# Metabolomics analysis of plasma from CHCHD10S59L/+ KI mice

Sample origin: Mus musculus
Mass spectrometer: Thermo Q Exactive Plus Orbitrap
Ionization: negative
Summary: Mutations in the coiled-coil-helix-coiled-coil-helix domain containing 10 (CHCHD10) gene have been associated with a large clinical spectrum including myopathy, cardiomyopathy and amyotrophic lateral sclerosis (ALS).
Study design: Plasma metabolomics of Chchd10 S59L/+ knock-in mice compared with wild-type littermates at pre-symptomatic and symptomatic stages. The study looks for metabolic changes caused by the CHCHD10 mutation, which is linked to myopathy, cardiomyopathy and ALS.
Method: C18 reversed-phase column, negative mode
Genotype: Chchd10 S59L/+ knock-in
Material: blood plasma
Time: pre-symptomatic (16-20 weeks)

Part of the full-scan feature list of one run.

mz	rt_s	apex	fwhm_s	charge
332.846	53	7.4e5	1	-
348.820	53	7.2e5	1	-
334.992	53	7.0e5	2	-
381.085	53	7.0e5	1	-
350.817	53	6.6e5	1	-
221.863	53	6.2e5	3	-
424.032	53	6.0e5	3	-
394.846	53	5.9e5	1	-
292.859	53	5.6e5	2	-
382.104	53	5.5e5	1	-
380.006	53	5.4e5	2	-
350.966	53	5.2e5	2	-
261.806	53	5.1e5	2	-
294.070	53	4.8e5	2	-
286.820	53	4.7e5	2	-
270.846	53	4.7e5	2	-
322.083	53	4.5e5	2	-
138.914	53	4.4e5	2	-
181.965	53	4.4e5	2	-
319.812	53	4.3e5	1	-
256.877	53	4.2e5	1	-
346.776	53	4.1e5	1	-
272.843	53	4.0e5	2	-
144.923	53	3.5e5	3	-
253.010	53	3.1e5	2	-
408.776	53	3.0e5	1	-
246.832	53	2.8e5	2	-
196.072	53	2.8e5	2	-
258.892	53	2.8e5	3	-
344.779	53	2.5e5	2	-
132.922	53	2.5e5	1	-
254.989	53	2.4e5	2	-
205.963	53	2.0e5	3	-
166.860	53	7.5e5	2	-
377.086	53	7.3e5	3	-
168.857	53	7.0e5	2	-
288.817	53	6.0e5	2	-
199.019	53	5.9e5	6	-
284.775	53	3.8e5	1	-
244.835	53	3.5e5	1	-
250.994	53	3.0e5	2	-
182.834	53	2.6e5	2	-
304.791	53	2.2e5	1	-
190.861	53	1.7e5	1	-
305.918	53	1.0e6	3	-
219.866	53	5.7e5	2	-
288.966	53	3.6e5	2	-
348.922	53	2.7e5	1	-
183.006	53	2.4e5	4	-
184.831	53	1.9e5	2	-
152.995	53	1.9e5	6	-
152.883	53	8.9e5	3	-
158.846	53	6.8e5	4	-
146.866	53	2.5e5	9	-
268.802	53	2.4e5	3	-
223.861	53	2.2e5	2	-
286.773	53	2.0e5	2	-
221.951	53	1.6e5	2	-
112.895	54	6.8e5	3	-
256.895	54	3.7e5	2	-
256.059	54	9.1e5	4	-
213.017	54	5.9e5	9	-
174.886	54	1.6e5	1	-
143.045	54	2.3e5	2	-
379.925	54	2.1e5	3	-
349.995	54	1.7e5	2	-
293.055	54	1.7e5	2	-
260.980	54	7.8e5	3	-
258.057	54	3.5e5	4	-
80.974	54	2.9e5	4	-
225.049	54	2.3e5	6	-
118.898	54	1.9e5	4	-
261.026	54	1.9e5	5	-
255.060	55	8.0e5	4	-
258.983	55	7.9e5	5	-
162.977	55	2.8e5	2	-
82.971	55	2.2e5	10	-
262.987	55	2.5e5	2	-
291.037	55	1.6e5	3	-
322.970	55	1.6e5	3	-
196.061	55	1.6e5	2	-
271.034	56	3.1e5	3	-
208.072	56	2.6e5	2	-
278.055	56	2.5e5	1	-
285.990	56	6.1e5	4	-
149.045	56	5.2e5	3	-
240.099	56	3.1e5	3	-
162.835	56	2.5e5	2	-
171.077	56	1.0e6	2	-
122.893	56	9.7e5	8	-
310.982	56	7.0e5	2	-
289.000	56	5.0e5	2	-
323.964	56	4.6e5	4	-
161.842	56	3.7e5	12	-
297.005	56	3.4e5	2	-
150.886	56	3.1e5	1	-
385.137	56	3.0e5	3	-
379.083	56	2.4e5	5	-
453.125	56	1.0e6	1	-
295.008	56	9.5e5	2	-
357.009	56	8.3e5	1	-
273.026	56	6.2e5	2	-
216.064	56	5.6e5	2	-
375.909	56	5.4e5	2	-
377.907	56	4.9e5	2	-
431.143	56	4.5e5	1	-
339.933	56	4.4e5	2	-
469.099	56	4.4e5	1	-
341.929	56	3.2e5	1	-
197.056	56	2.9e5	2	-
491.081	56	2.7e5	1	-
267.072	56	1.9e5	3	-
342.941	56	1.6e5	1	-
351.001	57	1.0e6	2	-
433.004	57	8.7e5	1	-
372.982	57	6.5e5	1	-
454.986	57	5.2e5	1	-
247.094	57	4.1e5	3	-
383.967	57	4.1e5	1	-
336.888	57	4.0e5	1	-
331.055	57	4.0e5	1	-
353.037	57	3.8e5	2	-
149.008	57	3.7e5	2	-
308.099	57	3.4e5	2	-
470.960	57	3.4e5	1	-
225.828	57	3.4e5	2	-
290.862	57	3.0e5	1	-
191.019	57	2.8e5	2	-
333.004	57	2.6e5	2	-
352.862	57	2.4e5	1	-
323.027	57	2.0e5	1	-
430.941	57	1.8e5	1	-
276.885	57	1.6e5	1	-
314.906	57	1.0e6	1	-
122.975	57	9.7e5	2	-
259.023	57	9.1e5	3	-
198.917	57	8.0e5	1	-
229.012	57	7.7e5	8	-
165.040	57	7.1e5	2	-
209.030	57	6.9e5	1	-
333.060	57	6.2e5	2	-
319.812	57	6.1e5	1	-
261.806	57	6.0e5	2	-
178.884	57	5.0e5	1	-
98.973	57	4.7e5	2	-
321.809	57	4.3e5	1	-
172.899	57	4.0e5	2	-
158.925	57	3.9e5	1	-
448.978	57	3.5e5	1	-
274.888	57	3.5e5	2	-
151.873	57	2.6e5	7	-
381.812	57	2.4e5	1	-
219.014	57	2.1e5	1	-
169.833	57	2.1e5	4	-
127.003	57	2.1e5	3	-
221.030	57	2.0e5	1	-
176.056	57	1.8e5	2	-
302.993	57	9.6e5	2	-
154.868	57	5.5e5	8	-
163.024	57	3.1e5	2	-
188.866	57	2.8e5	3	-
444.677	57	1.7e5	3	-
335.982	57	1.7e5	2	-
176.019	57	1.6e5	2	-
118.997	57	1.5e5	1	-
255.816	57	2.4e5	1	-
446.674	57	2.3e5	4	-
181.842	58	4.8e5	1	-
251.787	58	2.6e5	6	-
156.865	58	3.6e5	8	-
102.018	58	5.6e5	6	-
173.842	59	4.1e5	9	-
175.839	59	3.1e5	8	-
211.830	59	2.5e5	10	-
167.836	59	1.7e5	5	-
283.055	59	3.0e5	4	-
206.840	59	1.6e5	6	-
197.836	59	4.1e5	2	-
134.910	59	3.5e5	2	-
195.839	59	3.4e5	2	-
197.735	59	1.8e5	6	-
211.805	59	9.7e5	6	1
202.802	59	3.5e5	10	-
168.831	59	2.9e5	8	-
208.811	59	1.6e5	6	-
176.836	60	1.0e6	8	-
299.731	60	4.8e5	6	-
203.844	60	2.9e5	6	-
144.869	60	2.4e5	10	-
245.043	60	2.2e5	6	-
249.789	60	2.0e5	5	-
141.867	60	1.8e5	5	-
177.844	60	8.1e5	10	-
152.871	60	2.6e5	4	-
179.841	60	7.9e5	5	-
297.919	60	1.6e5	4	-
166.835	61	5.4e5	10	-
154.898	61	4.3e5	5	-
165.843	61	3.3e5	9	-
181.838	61	3.2e5	5	-
